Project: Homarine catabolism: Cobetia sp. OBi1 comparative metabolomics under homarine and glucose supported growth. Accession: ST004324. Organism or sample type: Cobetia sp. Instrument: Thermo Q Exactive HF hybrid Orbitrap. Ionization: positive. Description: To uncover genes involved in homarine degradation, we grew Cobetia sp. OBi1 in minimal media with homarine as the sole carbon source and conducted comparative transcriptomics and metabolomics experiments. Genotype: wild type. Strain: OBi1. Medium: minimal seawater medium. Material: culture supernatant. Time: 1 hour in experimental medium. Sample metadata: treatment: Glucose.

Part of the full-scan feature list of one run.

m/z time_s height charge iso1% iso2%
65.027 263 3.4e4 - - -
165.103 263 2.3e4 - - -
257.267 263 2.0e4 - - -
77.039 263 2.0e4 - - -
294.124 264 1.0e5 - - -
105.045 264 6.9e4 - - -
249.103 264 6.7e4 - - -
475.298 264 5.3e4 - - -
113.059 264 5.0e4 - - -
240.233 264 2.2e4 - - -
213.160 264 2.2e4 - - -
107.967 265 6.9e4 - - -
231.077 265 4.9e4 - - -
224.100 265 3.9e4 - - -
208.935 265 3.3e4 - - -
243.207 265 3.1e4 - - -
230.958 265 2.6e4 - - -
123.941 265 2.5e4 - - -
198.149 265 2.4e4 - - -
143.054 265 2.2e4 - - -
219.048 265 2.0e4 - - -
251.985 266 3.9e4 - - -
371.093 266 3.1e4 - - -
366.373 266 3.1e4 - - -
220.170 266 2.7e4 - - -
153.077 266 2.6e4 - - -
184.003 266 2.5e4 - - -
111.081 266 2.2e4 - - -
223.977 267 1.2e5 - - -
159.031 267 1.7e4 - - -
256.264 268 7.7e4 - - -
178.079 268 3.5e4 - - -
179.064 268 2.4e4 - - -
213.065 268 2.3e4 - - -
258.280 268 2.1e4 - - -
202.927 268 2.0e4 - - -
233.112 269 4.0e4 - - -
225.029 269 1.9e4 - - -
216.980 270 3.7e4 - - -
158.097 270 3.2e4 - - -
284.295 270 3.0e4 - - -
215.089 270 2.7e4 - - -
202.964 270 2.5e4 - - -
122.060 270 2.5e4 - - -
334.311 270 2.2e4 - - -
89.060 270 2.1e4 - - -
224.909 270 2.1e4 - - -
140.991 270 1.9e4 - - -
492.324 270 1.1e5 - - -
234.186 271 4.6e4 - - -
241.004 271 3.7e4 - - -
134.097 271 2.0e4 - - -
126.128 271 1.9e4 - - -
166.999 271 1.8e4 - - -
72.045 271 1.8e4 - - -
141.984 272 1.3e5 - - -
182.109 272 6.9e4 - - -
240.142 272 6.5e4 - - -
362.043 272 3.0e4 - - -
151.092 272 2.7e4 - - -
109.102 272 2.7e4 - - -
189.124 272 2.1e4 - - -
184.097 272 1.9e4 - - -
136.040 272 1.8e4 - - -
117.103 272 1.8e4 - - -
156.077 272 1.7e4 - - -
133.084 273 4.7e4 - - -
125.973 273 2.6e4 - - -
85.052 273 2.3e4 - - -
116.127 273 2.1e4 - - -
179.990 273 1.9e4 - - -
134.118 274 1.3e5 - - -
89.072 274 9.4e4 - - -
134.090 274 8.5e4 - - -
214.054 274 5.7e4 - - -
157.170 274 5.5e4 - - -
180.096 274 3.9e4 - - -
166.080 274 3.8e4 - - -
227.071 274 2.9e4 - - -
217.118 274 2.8e4 - - -
113.046 274 2.1e4 - - -
318.300 274 2.1e4 - - -
681.484 274 1.7e4 - - -
286.160 275 7.7e4 - - -
256.166 275 3.4e4 - - -
126.078 275 3.4e4 - - -
310.311 275 3.1e4 - - -
212.024 275 3.0e4 - - -
217.108 275 2.9e4 - - -
136.102 275 2.8e4 - - -
138.092 275 2.5e4 - - -
407.050 275 2.5e4 - - -
195.077 275 2.3e4 - - -
135.097 276 1.2e5 - - -
242.105 276 5.3e4 - - -
193.134 276 3.4e4 - - -
302.306 276 2.6e4 - - -
182.045 276 2.2e4 - - -
163.050 277 7.9e4 - - -
336.326 277 7.6e4 1 34 -
